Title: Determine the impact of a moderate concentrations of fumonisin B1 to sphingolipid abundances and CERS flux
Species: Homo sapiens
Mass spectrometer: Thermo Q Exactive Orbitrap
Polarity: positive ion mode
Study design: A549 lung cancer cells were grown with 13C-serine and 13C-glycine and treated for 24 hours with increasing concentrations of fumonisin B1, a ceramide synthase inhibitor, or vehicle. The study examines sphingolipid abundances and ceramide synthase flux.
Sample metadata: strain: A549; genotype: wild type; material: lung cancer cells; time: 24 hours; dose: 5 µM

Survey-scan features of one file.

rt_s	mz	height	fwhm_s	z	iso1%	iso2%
710	321.173	3.5e5	18	-	-	-
711	788.557	1.5e6	4	1	67	-
711	793.555	1.3e6	9	-	-	-
711	694.530	1.3e6	4	1	39	-
711	1516.066	1.2e6	4	1	69	-
711	884.616	1.2e6	8	-	-	-
711	551.503	8.5e5	5	-	-	-
711	858.280	6.6e5	11	-	-	-
711	1434.089	5.5e5	5	-	-	-
711	552.506	5.1e5	5	-	-	-
711	1504.070	4.1e5	4	1	128	-
711	385.273	3.7e5	4	-	-	-
711	885.620	1.1e6	6	-	-	-
711	1538.150	5.8e5	6	1	88	-
711	1523.084	4.4e5	4	-	-	-
711	1606.178	4.3e5	8	1	103	-
711	517.447	2.9e5	14	-	-	-
711	891.300	2.7e5	3	-	-	-
712	1520.104	7.2e5	4	-	-	-
712	814.573	6.2e5	4	-	-	-
712	874.274	5.1e5	4	-	-	-
712	664.457	4.3e5	10	-	-	-
712	1490.055	1.8e6	3	1	85	104
712	863.306	8.4e5	4	-	-	-
712	1490.908	6.4e5	4	1	90	93
712	1551.157	6.3e5	6	-	-	-
713	1502.153	1.8e6	12	1	91	-
713	1558.120	1.7e6	4	1	84	62
713	613.519	1.3e6	3	1	37	-
713	1533.109	1.2e6	6	-	-	-
713	1442.096	1.1e6	3	1	72	-
713	1490.105	9.9e5	7	1	100	-
713	1480.070	8.4e5	5	1	80	-
713	1456.072	5.6e5	6	-	-	-
713	764.557	4.7e5	3	-	-	-
713	1496.103	1.5e6	5	1	87	-
713	1516.122	1.2e6	4	-	-	-
713	361.273	1.1e6	4	-	-	-
713	484.282	9.9e5	5	-	-	-
713	1476.138	6.9e5	13	-	-	-
713	1576.168	6.0e5	4	1	84	-
713	1478.061	5.5e5	2	-	-	-
713	794.627	4.4e5	4	-	-	-
714	364.261	1.5e6	4	-	-	-
714	1265.846	1.1e6	5	1	59	72
714	577.126	6.1e5	2	-	-	-
714	2173.573	6.1e5	2	-	-	-
714	1470.030	5.5e5	3	1	121	-
714	320.170	1.6e6	579	-	-	-
714	1492.116	1.3e6	4	-	-	-
714	757.622	1.0e6	4	-	-	-
714	1582.177	9.5e5	7	-	-	-
714	1424.048	8.4e5	4	1	78	-
714	365.264	6.5e5	3	-	-	-
715	1506.089	1.6e6	4	1	106	-
715	2208.631	1.3e6	3	-	-	-
715	1863.891	6.8e5	4	-	-	-
715	1331.157	1.4e6	5	-	-	-
715	1864.896	1.4e6	3	-	-	-
715	758.627	8.3e5	4	-	-	-
715	2210.638	6.2e5	3	-	-	-
716	1901.455	1.6e6	5	-	-	-
716	2244.688	1.4e6	3	1	59	-
716	798.258	1.1e6	4	-	-	-
716	535.558	8.9e5	3	-	-	-
716	552.562	8.1e5	3	-	-	-
716	628.538	4.6e5	3	-	-	-
716	772.077	1.7e6	6	-	-	-
716	1462.113	1.6e6	6	-	-	-
716	2280.744	1.5e6	3	-	-	-
716	586.528	5.9e5	5	-	-	-
717	1531.655	1.5e6	5	2	216	-
717	1332.161	1.1e6	5	-	-	-
717	777.552	8.6e5	4	-	-	-
717	1911.941	8.4e5	4	-	-	-
717	1541.578	8.5e5	4	-	-	-
717	555.575	7.7e5	5	-	-	-
718	771.575	1.6e6	7	-	-	-
718	847.614	6.4e5	4	-	-	-
718	605.551	5.3e5	4	-	-	-
718	712.527	8.3e5	5	-	-	-
718	1891.420	6.3e5	3	-	-	-
719	1436.068	1.7e6	4	1	91	107
719	780.553	1.4e6	6	-	-	-
719	691.598	1.1e6	4	-	-	-
719	1578.180	9.3e5	8	-	-	-
720	1500.081	1.7e6	3	1	93	65
720	1560.138	1.0e6	9	1	74	-
720	1475.068	7.8e5	5	-	-	-
720	731.578	1.0e6	9	-	-	-
720	390.277	5.4e5	3	-	-	-
720	723.493	5.2e5	3	-	-	-
720	1539.639	5.2e5	4	2	262	-
721	733.622	1.6e6	5	1	52	-
721	1534.617	7.8e5	2	-	-	-
721	784.641	7.0e5	3	-	-	-
721	1146.327	6.3e5	3	-	-	-
721	834.374	1.7e6	4	1	46	-
721	816.588	1.5e6	5	-	-	-
721	1569.165	9.1e5	10	-	-	-
722	1547.627	1.8e6	3	-	-	-
722	910.632	1.3e6	5	1	51	-
722	872.770	4.1e5	4	-	-	-
722	1462.085	1.2e6	4	1	90	-
722	1527.115	5.4e5	6	-	-	-
722	1518.187	5.2e5	5	-	-	-
722	844.653	4.7e5	8	-	-	-
722	848.771	3.4e5	3	-	-	-
723	620.566	1.3e6	5	-	-	-
723	754.567	1.2e6	3	-	-	-
723	848.617	1.0e6	10	1	63	-
723	856.582	9.8e5	5	1	72	-
723	826.617	8.9e5	4	-	-	-
723	783.637	7.9e5	7	-	-	-
723	1524.135	7.8e5	6	1	108	-
723	751.599	6.5e5	9	-	-	-
723	611.540	6.0e5	3	-	-	-
723	864.801	4.6e5	10	-	-	-
723	747.628	4.0e5	3	-	-	-
724	1552.128	1.2e6	5	1	123	-
724	756.591	1.1e6	10	1	62	-
724	1464.091	1.1e6	5	1	73	-
724	1541.162	6.8e5	3	-	-	-
724	547.399	5.9e5	6	-	-	-
724	791.614	4.3e5	4	-	-	-
725	1604.158	8.2e5	8	-	-	-
725	621.569	7.1e5	5	-	-	-
725	903.821	5.4e5	3	-	-	-
725	679.448	5.2e5	5	-	-	-
725	1473.099	4.8e5	3	-	-	-
725	707.542	3.6e5	8	-	-	-
725	1584.193	1.4e6	10	-	-	-
725	800.607	1.2e6	14	-	-	-
725	623.386	7.6e5	3	-	-	-
725	1562.148	7.5e5	10	-	-	-
725	1492.071	4.1e5	8	-	-	-
726	762.544	1.6e6	5	1	43	24
726	1646.210	9.6e5	4	1	90	48
726	713.612	6.3e5	5	-	-	-
726	580.603	4.9e5	6	-	-	-
726	321.173	3.3e5	4	-	-	-
726	563.576	8.6e5	4	1	42	-
726	1528.172	6.0e5	5	-	-	-
726	848.557	5.0e5	7	-	-	-
726	1561.143	4.8e5	6	-	-	-
726	586.528	3.9e5	3	-	-	-
727	780.590	1.7e6	12	1	55	-
727	1585.200	1.2e6	5	-	-	-
727	788.333	1.0e6	6	-	-	-
727	1577.132	5.1e5	6	-	-	-
727	1493.077	4.4e5	5	-	-	-
727	1930.902	4.3e5	3	-	-	-
727	1518.086	1.6e6	4	1	96	-
727	712.608	1.6e6	4	-	-	-
727	1943.408	3.8e5	4	-	-	-
727	2282.656	3.4e5	3	1	180	-
728	1504.173	1.4e6	5	1	83	-
728	2306.658	7.0e5	2	-	-	-
728	808.516	4.0e5	4	-	-	-
728	1560.092	1.1e6	5	1	83	-
728	1506.090	6.5e5	4	1	115	-
728	597.524	5.9e5	5	1	55	-
728	341.305	5.6e5	7	-	-	-
728	1529.174	5.4e5	2	-	-	-
728	1479.156	5.1e5	10	-	-	-
728	1558.081	4.7e5	5	1	114	-
728	2309.672	3.8e5	4	-	-	-
728	647.422	3.3e5	4	-	-	-
729	886.633	1.3e6	6	1	47	-
729	1522.109	9.8e5	7	-	-	-
729	818.569	8.9e5	5	-	-	-
729	806.606	8.4e5	12	-	-	-
729	1506.184	1.4e6	5	1	91	-
729	1488.136	1.1e6	11	-	-	-
729	740.522	3.2e5	4	-	-	-
731	559.517	9.6e5	5	-	-	-
731	714.543	8.6e5	10	1	56	-
731	1480.166	8.7e5	6	-	-	-
731	1542.147	7.2e5	3	-	-	-
731	1502.108	5.6e5	7	1	100	-
731	1545.108	3.3e5	5	-	-	-
732	1565.225	1.2e6	5	1	113	57
732	1512.140	9.0e5	3	-	-	-
732	1562.200	9.0e5	9	-	-	-
732	1494.184	8.0e5	4	1	82	-
732	1605.164	7.2e5	7	1	81	88
732	678.545	6.8e5	4	-	-	-
732	1523.177	6.5e5	6	1	67	71
732	793.571	5.6e5	8	-	-	-
732	1625.224	3.8e5	6	-	-	-
732	615.535	2.7e5	4	-	-	-
732	778.565	1.5e6	5	-	-	-
732	756.555	1.4e6	5	1	51	-
732	823.758	8.7e5	12	-	-	-
732	1530.187	8.1e5	8	-	-	-
732	816.552	7.0e5	5	1	56	-
732	1586.207	7.0e5	6	1	92	59
732	1499.215	7.0e5	3	1	84	-
732	817.589	6.8e5	8	-	-	-
732	1610.211	6.2e5	6	1	89	68
732	1565.124	6.0e5	9	-	-	-
732	803.654	4.4e5	4	-	-	-
732	1563.157	4.2e5	6	-	-	-
732	1551.199	4.1e5	4	-	-	-
732	998.817	3.8e5	9	-	-	-
732	874.633	3.7e5	6	-	-	-
733	1615.243	8.1e5	4	1	80	-
733	765.563	8.0e5	8	-	-	-
733	1591.238	7.8e5	4	1	98	37
733	1558.258	6.8e5	3	1	75	-
733	807.572	4.1e5	5	-	-	-
733	1536.137	4.0e5	6	-	-	-
733	1649.230	3.9e5	6	-	-	-
733	1512.953	3.6e5	4	1	82	-
733	1513.189	3.4e5	5	-	-	-
733	653.551	1.8e6	5	1	46	-
733	1539.208	7.6e5	4	1	124	52
733	1511.180	6.2e5	3	-	-	-
733	1527.154	3.5e5	8	-	-	-
734	801.647	1.2e6	5	1	42	-
734	1553.227	1.0e6	5	1	103	-
734	585.524	9.4e5	6	1	48	-
734	754.537	8.6e5	5	1	39	-
734	1501.142	5.1e5	5	-	-	-
734	1608.272	4.9e5	3	-	-	-
734	835.488	4.9e5	8	-	-	-
734	1453.083	3.9e5	5	-	-	-
734	764.559	1.8e6	6	-	-	-
734	828.642	1.6e6	5	-	-	-
734	1473.103	1.2e6	5	-	-	-
734	1531.189	1.0e6	6	1	129	-
734	1446.130	9.5e5	4	1	71	-
734	1556.200	7.3e5	8	-	-	-
734	1434.091	5.4e5	4	1	100	90
734	1518.179	5.2e5	17	1	101	-
734	1604.244	4.1e5	3	-	-	-
734	377.399	3.7e5	9	-	-	-
734	1641.256	3.2e5	4	-	-	-
734	1555.187	2.9e5	6	-	-	-
735	1481.170	1.5e6	5	1	87	51
735	1476.138	1.3e6	5	1	106	50
735	1462.121	1.2e6	5	1	109	-
735	1439.122	9.6e5	4	1	77	-
735	1523.218	7.3e5	3	1	111	-
735	807.609	4.3e5	11	-	-	-
735	378.212	2.1e5	3	-	-	-
735	1489.140	1.2e6	6	-	-	-
735	339.289	8.2e5	5	-	-	-
735	1428.078	7.4e5	5	1	99	82
735	646.582	6.8e5	5	1	51	-
735	1446.088	5.5e5	4	1	86	101
735	489.415	4.7e5	20	-	-	-
735	1575.248	4.2e5	5	-	-	-
735	864.802	3.9e5	9	-	-	-
735	1471.134	3.5e5	4	1	100	-
735	1460.101	3.3e5	7	1	105	-
736	1472.100	1.2e6	7	-	-	-
736	1525.229	8.2e5	4	1	85	-
736	1484.104	5.2e5	3	-	-	-
736	462.298	4.5e5	6	-	-	-
736	1452.079	4.4e5	4	-	-	-
736	332.321	1.5e6	5	1	25	-
736	797.652	1.4e6	5	1	45	29
736	1736.612	1.1e6	3	1	79	-
736	364.261	7.9e5	5	-	-	-
736	1490.189	7.5e5	5	1	103	-
736	802.575	7.0e5	6	1	67	-
736	1022.818	7.0e5	19	-	-	-
736	1426.062	6.4e5	4	-	-	-
736	898.251	5.5e5	4	-	-	-
736	1741.569	5.3e5	3	-	-	-
736	1583.218	3.9e5	6	-	-	-
736	539.498	3.5e5	2	-	-	-
736	981.868	2.8e5	4	-	-	-
737	920.354	1.7e6	5	1	45	-
737	1454.096	1.3e6	4	1	79	63
737	849.633	1.3e6	9	-	-	-
737	884.614	9.9e5	6	1	60	-
737	902.817	9.6e5	27	1	60	-
737	1520.201	7.6e5	6	1	89	45
737	1464.131	6.8e5	11	1	65	-
737	696.650	4.4e5	5	-	-	-
737	852.514	3.5e5	3	-	-	-
737	549.488	3.3e5	6	-	-	-
737	563.540	1.0e6	6	1	47	-
737	1719.582	7.3e5	3	1	73	-
737	808.621	6.8e5	6	1	50	-
737	1502.152	5.4e5	5	-	-	-
737	1496.145	4.7e5	3	1	61	-
737	1500.167	3.9e5	3	-	-	-
738	376.395	1.5e6	12	-	-	-
738	706.567	1.4e6	5	1	36	-
738	784.561	1.1e6	4	1	32	-
738	1220.346	7.0e5	4	1	116	101
738	1474.111	6.5e5	8	-	-	-
738	1023.821	5.7e5	14	-	-	-
738	756.635	5.2e5	5	-	-	-
738	1478.093	4.7e5	12	-	-	-
738	1582.216	4.5e5	8	-	-	-
738	704.634	4.3e5	6	-	-	-
738	1526.148	4.1e5	5	-	-	-
738	853.726	3.7e5	6	-	-	-
738	827.664	1.5e6	7	1	52	-
738	1558.215	1.2e6	7	1	96	-
738	617.551	9.6e5	6	1	54	-
738	781.555	5.1e5	5	-	-	-
738	1457.110	4.2e5	7	-	-	-
738	810.755	3.4e5	4	-	-	-
738	1608.231	3.3e5	3	1	119	-
738	1497.961	2.4e5	4	-	-	-
739	1513.985	5.4e5	4	1	105	-
739	1546.217	4.1e5	4	1	130	-
739	784.621	3.7e5	4	1	76	-
739	840.589	3.3e5	3	-	-	-
739	705.614	2.7e5	3	-	-	-
739	792.554	1.2e6	7	-	-	-
739	875.649	6.6e5	7	-	-	-
739	846.639	5.0e5	4	1	58	-
739	1479.099	4.3e5	10	-	-	-
739	1625.229	3.3e5	4	-	-	-
739	835.668	2.2e5	5	-	-	-
740	635.540	1.4e6	4	1	50	-
740	912.648	1.1e6	5	1	67	-
740	1547.121	4.7e5	5	1	87	-
740	429.089	3.3e5	3	-	-	-
740	630.554	1.4e6	6	1	17	-
740	1409.055	1.3e6	6	1	91	-
740	1509.203	1.0e6	5	1	53	-
740	774.583	7.6e5	3	-	-	-
740	1588.168	5.0e5	7	1	114	-
740	781.619	5.0e5	4	-	-	-
740	850.573	4.2e5	9	-	-	-
740	980.865	3.7e5	9	-	-	-
740	783.627	2.3e5	3	-	-	-
741	1538.153	9.8e5	5	1	117	-
741	1537.140	5.6e5	7	-	-	-
741	1523.166	5.4e5	8	-	-	-
741	1474.158	4.0e5	4	-	-	-
741	816.552	3.3e5	3	-	-	-
742	587.540	1.5e6	6	1	40	-
742	579.535	1.5e6	5	1	39	-
742	553.335	9.1e5	5	-	-	-
742	1575.212	8.3e5	6	-	-	-
742	1475.064	8.1e5	4	1	91	58
742	767.632	7.4e5	7	-	-	-
742	742.537	4.9e5	4	-	-	-
742	1433.053	4.9e5	4	1	74	-
742	1563.213	3.1e5	4	-	-	-
742	800.557	1.3e6	7	1	41	-
742	1508.198	1.2e6	7	-	-	-
742	1490.152	1.0e6	5	1	88	51
742	1498.162	9.4e5	4	1	97	-
742	896.293	7.1e5	6	-	-	-
742	1134.788	4.8e5	5	-	-	-
742	1384.958	4.8e5	5	1	66	-
742	1549.135	4.2e5	13	-	-	-
742	667.449	4.1e5	5	-	-	-
742	611.185	3.7e5	15	-	-	-
743	1524.192	1.7e6	3	1	72	32
743	1325.901	1.6e6	4	1	97	53
743	708.512	1.2e6	5	1	50	-
743	383.141	1.2e6	4	-	-	-
743	1522.166	8.9e5	6	-	-	-
743	1536.133	8.3e5	3	-	-	-
743	1447.031	7.6e5	5	1	66	77
743	1423.032	7.6e5	3	1	67	-
743	1511.217	7.0e5	4	1	75	-
743	768.636	6.2e5	5	-	-	-
743	1364.861	5.2e5	4	-	-	-
743	846.601	4.2e5	5	-	-	-
743	1562.149	3.9e5	7	1	90	-
743	327.078	1.4e6	5	1	28	-
743	701.410	1.3e6	6	1	54	-
743	392.192	9.1e5	321	-	-	-
743	1503.096	6.8e5	4	-	-	-
743	1552.168	5.3e5	10	-	-	-
743	1457.054	5.1e5	4	1	114	-
743	1551.098	4.8e5	3	-	-	-
743	694.496	3.7e5	4	-	-	-
743	641.551	3.7e5	3	-	-	-
744	1415.007	1.1e6	4	1	106	55
744	1513.142	8.7e5	7	-	-	-
744	1436.072	8.5e5	3	-	-	-
744	1534.216	7.4e5	6	1	79	-
744	793.703	5.4e5	5	-	-	-
744	954.840	5.0e5	19	-	-	-
744	1587.240	4.2e5	3	-	-	-
744	910.630	3.9e5	11	-	-	-
744	2256.664	3.6e5	4	-	-	-
744	1480.111	1.6e6	5	1	97	58
744	816.692	1.2e6	6	1	67	-
744	820.586	1.1e6	13	1	64	-
744	1564.168	1.0e6	7	1	71	-
744	361.274	7.6e5	5	-	-	-
744	1590.182	6.8e5	8	1	100	61
744	637.556	6.0e5	12	-	-	-
744	802.575	3.5e5	4	-	-	-
744	1546.164	3.4e5	10	1	142	-
745	816.588	1.1e6	6	-	-	-
745	392.292	1.0e6	5	-	-	-
